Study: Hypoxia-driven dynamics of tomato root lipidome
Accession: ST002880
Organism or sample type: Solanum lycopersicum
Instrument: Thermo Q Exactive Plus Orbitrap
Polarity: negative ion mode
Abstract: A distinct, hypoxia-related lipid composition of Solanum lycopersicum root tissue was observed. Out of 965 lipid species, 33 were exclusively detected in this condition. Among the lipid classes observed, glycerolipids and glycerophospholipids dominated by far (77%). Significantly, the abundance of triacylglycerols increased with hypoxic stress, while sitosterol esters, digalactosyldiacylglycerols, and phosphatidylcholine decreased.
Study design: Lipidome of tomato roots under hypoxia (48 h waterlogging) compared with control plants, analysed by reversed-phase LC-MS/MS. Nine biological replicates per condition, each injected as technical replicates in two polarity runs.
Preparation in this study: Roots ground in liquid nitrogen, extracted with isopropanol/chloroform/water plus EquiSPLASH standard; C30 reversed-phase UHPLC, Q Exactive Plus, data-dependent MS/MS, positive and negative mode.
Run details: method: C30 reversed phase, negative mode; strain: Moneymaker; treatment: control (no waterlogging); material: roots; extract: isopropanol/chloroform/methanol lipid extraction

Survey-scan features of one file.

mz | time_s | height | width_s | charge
175.060 | 58 | 6.5e4 | 13 | -
149.023 | 60 | 4.9e5 | 8 | -
145.050 | 60 | 4.7e5 | 17 | -
249.061 | 60 | 4.6e5 | 13 | -
268.059 | 60 | 4.4e5 | 13 | -
175.097 | 60 | 4.3e5 | 8 | -
214.144 | 60 | 4.2e5 | 10 | -
167.034 | 60 | 4.2e5 | 10 | -
278.088 | 60 | 4.2e5 | 13 | -
199.097 | 60 | 4.2e5 | 10 | -
181.025 | 60 | 4.0e5 | 8 | -
217.108 | 60 | 3.8e5 | 8 | -
407.156 | 60 | 3.1e5 | 6 | -
147.065 | 60 | 3.0e5 | 13 | -
337.151 | 60 | 3.0e5 | 13 | -
177.055 | 60 | 2.8e5 | 10 | -
301.072 | 60 | 2.7e5 | 13 | -
243.124 | 60 | 2.7e5 | 8 | -
313.128 | 60 | 2.6e5 | 11 | -
130.943 | 60 | 2.5e5 | 8 | -
177.018 | 60 | 2.5e5 | 8 | -
163.024 | 60 | 2.2e5 | 13 | -
164.947 | 60 | 2.2e5 | 6 | -
237.077 | 60 | 2.1e5 | 10 | -
261.134 | 60 | 2.1e5 | 13 | -
318.062 | 60 | 2.0e5 | 8 | -
193.050 | 60 | 2.0e5 | 8 | -
235.061 | 60 | 1.9e5 | 10 | -
355.111 | 60 | 1.9e5 | 8 | -
203.092 | 60 | 1.9e5 | 10 | -
239.092 | 60 | 1.8e5 | 8 | -
229.108 | 60 | 1.8e5 | 8 | -
265.120 | 60 | 1.7e5 | 10 | -
208.007 | 60 | 1.7e5 | 6 | -
189.076 | 60 | 1.7e5 | 8 | -
569.245 | 60 | 1.6e5 | 14 | -
611.256 | 60 | 1.6e5 | 13 | -
203.056 | 60 | 1.6e5 | 13 | -
153.029 | 60 | 1.6e5 | 6 | -
204.066 | 60 | 1.6e5 | 6 | -
271.155 | 60 | 1.5e5 | 11 | -
201.076 | 60 | 1.5e5 | 14 | -
379.125 | 60 | 1.4e5 | 11 | -
253.108 | 60 | 1.4e5 | 8 | -
200.129 | 60 | 1.4e5 | 11 | -
239.105 | 60 | 1.3e5 | 6 | -
231.087 | 60 | 1.3e5 | 13 | -
301.129 | 60 | 1.2e5 | 10 | -
241.108 | 60 | 1.2e5 | 13 | -
192.996 | 60 | 1.2e5 | 6 | -
232.082 | 60 | 1.2e5 | 10 | -
122.023 | 60 | 1.2e5 | 11 | -
164.034 | 60 | 1.1e5 | 11 | -
391.162 | 60 | 1.1e5 | 13 | -
323.098 | 60 | 1.1e5 | 10 | -
270.056 | 60 | 1.1e5 | 11 | -
271.118 | 60 | 1.0e5 | 6 | -
297.135 | 60 | 9.6e4 | 6 | -
161.044 | 60 | 9.3e4 | 10 | -
183.065 | 60 | 9.1e4 | 8 | -
213.076 | 60 | 9.1e4 | 14 | -
198.040 | 60 | 9.0e4 | 11 | -
204.051 | 60 | 8.8e4 | 10 | -
473.201 | 60 | 8.5e4 | 11 | -
143.034 | 60 | 8.2e4 | 21 | -
349.009 | 60 | 8.0e4 | 10 | -
209.045 | 60 | 7.5e4 | 6 | -
431.229 | 60 | 7.3e4 | 10 | -
289.166 | 60 | 7.1e4 | 10 | -
220.061 | 60 | 6.9e4 | 10 | -
245.103 | 60 | 6.6e4 | 11 | -
291.145 | 60 | 6.4e4 | 10 | -
277.122 | 60 | 6.0e4 | 11 | -
345.156 | 60 | 5.7e4 | 16 | -
189.112 | 61 | 4.7e5 | 8 | -
169.086 | 61 | 4.2e5 | 10 | -
281.046 | 61 | 3.9e5 | 10 | 1
213.113 | 61 | 3.6e5 | 8 | -
307.155 | 61 | 3.6e5 | 8 | -
171.065 | 61 | 3.6e5 | 10 | -
227.092 | 61 | 3.5e5 | 14 | -
479.213 | 61 | 3.4e5 | 10 | -
269.140 | 61 | 3.3e5 | 11 | 1
235.170 | 61 | 3.1e5 | 10 | -
209.081 | 61 | 3.0e5 | 6 | -
117.054 | 61 | 2.9e5 | 10 | -
287.150 | 61 | 2.8e5 | 10 | -
108.044 | 61 | 2.8e5 | 8 | -
195.066 | 61 | 2.7e5 | 10 | -
183.102 | 61 | 2.6e5 | 10 | -
493.229 | 61 | 2.6e5 | 8 | -
157.086 | 61 | 2.6e5 | 11 | -
257.103 | 61 | 2.6e5 | 6 | -
215.092 | 61 | 2.5e5 | 10 | -
225.113 | 61 | 2.4e5 | 10 | -
207.066 | 61 | 2.3e5 | 11 | -
179.034 | 61 | 2.3e5 | 8 | -
287.002 | 61 | 2.2e5 | 10 | -
165.055 | 61 | 2.2e5 | 8 | -
497.224 | 61 | 2.2e5 | 6 | -
379.162 | 61 | 2.1e5 | 5 | -
161.081 | 61 | 2.1e5 | 8 | -
238.072 | 61 | 2.1e5 | 10 | -
163.039 | 61 | 2.0e5 | 11 | -
285.135 | 61 | 2.0e5 | 10 | -
197.081 | 61 | 2.0e5 | 11 | -
315.182 | 61 | 1.9e5 | 11 | -
341.197 | 61 | 1.9e5 | 10 | -
323.186 | 61 | 1.8e5 | 11 | -
159.029 | 61 | 1.6e5 | 13 | -
393.177 | 61 | 1.5e5 | 13 | -
327.181 | 61 | 1.5e5 | 8 | -
583.261 | 61 | 1.5e5 | 10 | -
245.139 | 61 | 1.5e5 | 11 | -
143.070 | 61 | 1.4e5 | 11 | -
154.014 | 61 | 1.4e5 | 11 | -
267.088 | 61 | 1.4e5 | 10 | -
317.123 | 61 | 1.4e5 | 10 | -
168.029 | 61 | 1.4e5 | 8 | -
135.044 | 61 | 1.4e5 | 6 | -
231.124 | 61 | 1.3e5 | 10 | -
311.187 | 61 | 1.3e5 | 11 | -
393.050 | 61 | 1.3e5 | 14 | -
285.171 | 61 | 1.3e5 | 10 | -
179.070 | 61 | 1.3e5 | 8 | -
259.119 | 61 | 1.2e5 | 6 | -
273.171 | 61 | 1.2e5 | 11 | -
155.070 | 61 | 1.2e5 | 8 | -
513.119 | 61 | 1.1e5 | 10 | -
281.139 | 61 | 1.1e5 | 11 | -
315.145 | 61 | 1.1e5 | 11 | -
179.009 | 61 | 1.1e5 | 6 | -
357.192 | 61 | 1.1e5 | 8 | -
219.123 | 61 | 1.0e5 | 10 | -
273.134 | 61 | 1.0e5 | 14 | -
180.921 | 61 | 1.0e5 | 6 | -
337.129 | 61 | 9.6e4 | 11 | -
301.202 | 61 | 9.5e4 | 10 | -
247.119 | 61 | 9.4e4 | 8 | -
329.086 | 61 | 9.4e4 | 11 | -
172.039 | 61 | 9.4e4 | 6 | -
115.039 | 61 | 9.3e4 | 8 | -
341.161 | 61 | 8.9e4 | 16 | -
625.271 | 61 | 8.9e4 | 8 | -
267.124 | 61 | 8.7e4 | 10 | -
233.103 | 61 | 8.7e4 | 10 | -
162.019 | 61 | 8.6e4 | 23 | -
353.160 | 61 | 8.2e4 | 6 | -
355.176 | 61 | 8.0e4 | 19 | -
182.045 | 61 | 7.9e4 | 13 | -
208.097 | 61 | 7.8e4 | 10 | -
369.192 | 61 | 7.8e4 | 8 | -
227.071 | 61 | 7.7e4 | 6 | -
337.166 | 61 | 7.5e4 | 11 | -
127.075 | 61 | 7.3e4 | 10 | -
320.223 | 61 | 7.1e4 | 10 | -
323.150 | 61 | 5.9e4 | 10 | -
223.097 | 61 | 5.8e4 | 11 | -
251.129 | 61 | 5.6e4 | 16 | -
241.087 | 63 | 4.9e5 | 6 | 1
227.129 | 63 | 3.8e5 | 11 | -
229.144 | 63 | 3.7e5 | 11 | -
295.155 | 63 | 3.3e5 | 13 | -
303.145 | 63 | 2.3e5 | 11 | -
181.086 | 63 | 2.0e5 | 10 | -
257.139 | 63 | 2.0e5 | 10 | -
185.118 | 63 | 1.8e5 | 10 | -
217.144 | 63 | 1.7e5 | 10 | -
297.171 | 63 | 1.6e5 | 13 | -
283.155 | 63 | 1.6e5 | 14 | -
105.018 | 63 | 1.6e5 | 11 | -
363.167 | 63 | 1.3e5 | 8 | -
299.187 | 63 | 1.1e5 | 8 | -
307.192 | 63 | 8.2e4 | 13 | -
261.098 | 63 | 6.9e4 | 8 | -
346.075 | 63 | 6.9e4 | 6 | -
251.017 | 64 | 3.3e5 | 6 | -
152.034 | 64 | 2.7e5 | 8 | -
317.161 | 64 | 2.0e5 | 11 | -
199.133 | 64 | 1.8e5 | 11 | -
316.026 | 64 | 1.6e5 | 5 | -
639.375 | 64 | 9.2e4 | 10 | -
331.122 | 64 | 8.9e4 | 10 | -
197.118 | 64 | 6.9e4 | 13 | -
207.102 | 64 | 6.7e4 | 13 | -
241.144 | 66 | 4.0e5 | 14 | -
115.075 | 66 | 2.3e5 | 13 | -
255.160 | 66 | 2.0e5 | 18 | -
299.150 | 66 | 2.0e5 | 14 | -
166.050 | 66 | 1.5e5 | 11 | -
367.138 | 66 | 1.5e5 | 5 | -
313.072 | 66 | 1.3e5 | 6 | -
211.133 | 66 | 1.0e5 | 14 | -
270.208 | 66 | 9.1e4 | 6 | -
213.149 | 66 | 8.9e4 | 11 | -
259.155 | 66 | 8.9e4 | 13 | -
272.036 | 66 | 8.4e4 | 10 | -
255.066 | 66 | 7.9e4 | 11 | -
963.480 | 66 | 6.2e4 | 6 | -
421.208 | 68 | 3.3e5 | 8 | -
